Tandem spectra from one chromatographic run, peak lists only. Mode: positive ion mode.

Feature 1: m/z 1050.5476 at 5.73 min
313.1530 : 5
314.1572 : 1
325.1534 : 4
458.2175 : 2
459.2179 : 1
613.3018 : 1
615.3148 : 100
616.3171 : 37
617.3264 : 12
618.3304 : 2
619.3420 : 1

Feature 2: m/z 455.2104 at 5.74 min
178.0780 : 5
179.0858 : 13
207.0923 : 51
208.0954 : 5
224.1274 : 7
229.0748 : 9
235.0989 : 11
271.1334 : 13
272.1403 : 3
285.1362 : 10
291.1502 : 6
300.1477 : 100
301.1512 : 10
306.1723 : 6
328.1541 : 45
329.1578 : 6
346.1516 : 9
374.1591 : 3
401.1982 : 8
415.1982 : 7
430.2106 : 31
431.2150 : 4

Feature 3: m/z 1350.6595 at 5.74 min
458.2164 : 21
459.2197 : 6
460.2262 : 1
480.1990 : 100
481.2000 : 32
482.2005 : 4
895.4170 : 2
910.4099 : 2
911.4130 : 3
915.4238 : 52
916.3068 : 1
916.4281 : 30
917.4301 : 7
918.4164 : 2
937.4044 : 3
938.4211 : 1

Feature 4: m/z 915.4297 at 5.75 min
235.1018 : 3
300.1484 : 3
408.2302 : 1
418.2246 : 4
423.1877 : 2
424.1825 : 1
452.1921 : 12
453.1948 : 4
454.1872 : 1
458.2190 : 23
459.2236 : 9
460.2218 : 2
476.1875 : 2
477.2029 : 2
478.1910 : 2
479.2648 : 1
480.1985 : 100
481.2020 : 37
482.2076 : 5
482.2819 : 1
483.2258 : 3
523.2533 : 1

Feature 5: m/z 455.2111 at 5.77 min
178.0779 : 7
179.0856 : 12
207.0922 : 48
208.0954 : 6
224.1258 : 6
229.0748 : 8
235.0981 : 11
271.1345 : 14
272.1400 : 3
285.1365 : 9
291.1491 : 7
300.1479 : 100
301.1511 : 10
306.1697 : 6
328.1532 : 43
329.1554 : 4
346.1533 : 8
374.1585 : 3
401.1962 : 10
415.1983 : 9
430.2096 : 31
431.2132 : 4

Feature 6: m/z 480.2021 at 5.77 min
123.0824 : 7
146.0312 : 7
180.0813 : 6
192.0837 : 6
193.0822 : 12
207.0924 : 20
235.0974 : 9
246.1094 : 16
291.1491 : 13
325.1632 : 9
339.1128 : 6
352.1364 : 13
390.1389 : 5
423.0736 : 6
423.1794 : 100
424.1839 : 30
425.1887 : 8
437.1807 : 9
438.1797 : 6
452.1928 : 39
453.2033 : 14
480.2039 : 10

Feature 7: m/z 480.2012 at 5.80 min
93.0701 : 5
131.0056 : 5
175.1494 : 5
190.0682 : 7
207.0901 : 5
209.0781 : 6
235.0981 : 6
237.1121 : 6
246.1062 : 14
247.1101 : 5
339.1183 : 4
350.1355 : 6
352.1320 : 5
353.1391 : 6
368.1309 : 7
423.1770 : 100
424.1808 : 45
425.1874 : 9
437.1711 : 7
452.1926 : 34
453.1927 : 19
480.1976 : 4

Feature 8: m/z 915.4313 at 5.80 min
80.9757 : 3
436.2418 : 3
452.1949 : 14
453.1997 : 6
458.2156 : 32
459.2178 : 12
477.1830 : 3
480.2000 : 100
481.2011 : 28
482.1992 : 3
482.2557 : 4
912.4457 : 4

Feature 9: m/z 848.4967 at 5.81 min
300.1442 : 6
328.1555 : 7
369.1848 : 5
430.2087 : 11
458.2148 : 100
459.2201 : 30
460.2176 : 6
461.2414 : 5
560.1371 : 6

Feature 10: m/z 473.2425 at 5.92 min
80.9467 : 15
82.9450 : 5
139.1135 : 4
195.1082 : 4
207.0871 : 4
215.1389 : 4
215.1809 : 4
413.2662 : 35
414.2707 : 11
415.3008 : 4
429.2331 : 4
431.2785 : 4
435.2482 : 100
436.2531 : 25
437.2629 : 18
437.4195 : 4
447.2431 : 10
465.2464 : 7

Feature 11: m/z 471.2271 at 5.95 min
81.0706 : 5
123.0779 : 4
137.1339 : 4
180.0726 : 5
197.0837 : 7
209.0751 : 4
251.1297 : 4
413.2668 : 22
414.2692 : 9
435.2480 : 100
436.2497 : 23
437.2567 : 8
447.2489 : 10
450.2616 : 4

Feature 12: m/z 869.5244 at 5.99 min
265.1077 : 3
279.2179 : 3
308.1342 : 4
391.2855 : 4
413.2661 : 100
414.2239 : 3
414.2674 : 30
415.2827 : 15
416.2917 : 5
511.2187 : 4

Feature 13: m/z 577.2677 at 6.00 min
107.0880 : 11
123.0444 : 7
163.1519 : 10
177.1741 : 6
203.1813 : 9
349.0667 : 9
377.0906 : 6
397.2405 : 51
398.2473 : 25
413.2286 : 8
415.2518 : 62
416.2579 : 15
417.1241 : 6
433.2607 : 40
434.2665 : 6
477.1979 : 7
495.2111 : 100
496.2176 : 35
497.2184 : 16
513.2223 : 69
514.2222 : 18
515.2319 : 7

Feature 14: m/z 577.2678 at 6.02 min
86.0954 : 7
95.0849 : 7
204.1805 : 7
273.0016 : 6
313.0334 : 6
331.0562 : 7
345.0743 : 11
349.0651 : 10
397.2402 : 49
398.2552 : 8
415.2505 : 68
416.2541 : 29
433.2638 : 21
495.2102 : 100
496.2111 : 46
497.2165 : 8
513.2181 : 68
514.2238 : 34
515.2065 : 7
532.2411 : 12
557.1796 : 7
575.3127 : 7

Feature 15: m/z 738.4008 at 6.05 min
124.0748 : 4
133.0892 : 2
142.9420 : 2
164.9202 : 2
180.0672 : 2
180.1028 : 100
181.1052 : 16
299.1473 : 2
303.1719 : 87
304.1748 : 20
305.1761 : 5
306.1826 : 2
437.1968 : 11

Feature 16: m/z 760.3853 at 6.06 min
164.9207 : 4
197.0783 : 4
300.1459 : 11
325.1476 : 5
345.1461 : 3
401.1901 : 3
430.2107 : 6
431.2201 : 3
437.1976 : 6
458.2156 : 100
459.2180 : 24
460.2162 : 5

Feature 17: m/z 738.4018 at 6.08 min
124.0772 : 9
180.1029 : 92
181.1077 : 15
182.1021 : 1
222.8781 : 2
233.1098 : 1
303.1722 : 100
304.1758 : 22
323.1468 : 2
375.2509 : 1
437.1946 : 12
438.1942 : 3

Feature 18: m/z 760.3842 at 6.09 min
123.0794 : 6
142.9405 : 10
224.1236 : 5
295.1517 : 4
300.1493 : 12
328.1539 : 4
430.2198 : 13
437.1982 : 12
438.1934 : 5
458.2162 : 100
459.2182 : 38

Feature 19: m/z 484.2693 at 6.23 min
49.9676 : 7
95.0859 : 7
123.0418 : 15
137.0565 : 6
139.0737 : 6
155.0112 : 5
177.0928 : 6
239.1248 : 5
255.1104 : 5
299.2565 : 17
413.2306 : 6
419.2524 : 6
423.1913 : 5
431.2655 : 5
437.2638 : 100
438.2690 : 33
449.2473 : 7
455.2726 : 9

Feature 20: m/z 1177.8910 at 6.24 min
339.2691 : 2
357.2801 : 65
358.2835 : 17
359.2867 : 2
375.2905 : 33
376.2943 : 10
377.2974 : 1
393.3010 : 6
394.3042 : 2
767.5822 : 10
768.5865 : 5
769.5889 : 2
785.5930 : 100
786.5963 : 53
787.6003 : 16
788.6030 : 2

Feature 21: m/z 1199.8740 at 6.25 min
415.2829 : 71
416.2864 : 18
417.2887 : 3
433.2931 : 5
434.2957 : 1
608.4229 : 1
807.5742 : 100
808.5778 : 52
809.5815 : 14
810.5856 : 2

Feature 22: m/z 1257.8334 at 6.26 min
473.2414 : 100
474.2440 : 26
475.2398 : 32
476.2412 : 7
808.5841 : 1
829.5564 : 5
830.5673 : 3
831.5605 : 1
865.5319 : 35
866.5359 : 20
867.5333 : 17
868.5344 : 7

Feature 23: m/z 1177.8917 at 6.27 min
339.2693 : 2
357.2798 : 81
358.2832 : 21
359.2858 : 3
375.2902 : 41
376.2937 : 11
377.2976 : 2
393.3005 : 7
394.3062 : 2
767.5822 : 11
768.5855 : 6
769.5899 : 2
785.5928 : 100
786.5963 : 55
787.6008 : 15
788.6045 : 3

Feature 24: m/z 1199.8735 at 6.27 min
415.2830 : 72
416.2867 : 18
417.2901 : 3
433.2943 : 6
434.2969 : 1
807.5750 : 100
808.5779 : 52
809.5829 : 14
810.5837 : 3

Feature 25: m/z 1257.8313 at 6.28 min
415.2811 : 1
473.2414 : 100
473.3193 : 2
474.2448 : 26
475.2405 : 32
476.2426 : 7
807.5752 : 2
808.5779 : 1
829.5583 : 5
830.5562 : 3
831.5609 : 1
865.5354 : 39
866.5363 : 22
867.5328 : 17
868.5347 : 8
869.5408 : 2

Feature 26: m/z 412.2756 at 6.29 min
109.1017 : 4
119.0849 : 8
121.0997 : 3
123.0416 : 3
133.1019 : 4
135.1183 : 5
159.1205 : 4
161.1325 : 4
175.1478 : 4
195.1373 : 3
207.1368 : 7
215.1810 : 10
221.1540 : 10
243.2124 : 5
247.1734 : 6
303.2267 : 5
321.2594 : 4
339.2720 : 6
355.2687 : 3
357.2797 : 100
358.2834 : 24
397.3088 : 5

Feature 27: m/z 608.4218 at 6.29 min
121.1047 : 3
149.1321 : 4
192.0684 : 2
207.1393 : 2
243.2110 : 6
255.1209 : 4
275.1308 : 2
305.1416 : 3
339.2704 : 4
357.2787 : 100
358.2832 : 24
359.2915 : 4
375.2904 : 4
391.3744 : 3
403.2778 : 4
412.7718 : 6
415.1891 : 3
421.2819 : 8
431.2504 : 6
467.2717 : 3
599.9185 : 2
605.2966 : 3

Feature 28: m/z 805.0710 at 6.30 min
357.2799 : 1
413.2665 : 14
414.2691 : 5
415.2825 : 100
416.2861 : 19
417.2866 : 2
433.2934 : 8
434.2970 : 2
608.4193 : 4
608.9198 : 2
609.4214 : 2

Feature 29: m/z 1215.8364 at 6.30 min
357.2732 : 5
383.3306 : 5
415.2975 : 4
431.2610 : 10
599.3297 : 4
821.5204 : 12
822.5222 : 11
823.4343 : 4
823.5393 : 100
824.5477 : 70
825.5514 : 21
826.5544 : 10
827.5381 : 11
828.5341 : 5
829.5623 : 23

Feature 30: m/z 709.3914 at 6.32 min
123.0788 : 1
261.0336 : 30
262.0378 : 5
263.0298 : 1
317.0966 : 100
318.0988 : 19
319.0948 : 6

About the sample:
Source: Homo sapiens
Acquired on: maXis
Clinical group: Crohn's disease
Material: feces
Title: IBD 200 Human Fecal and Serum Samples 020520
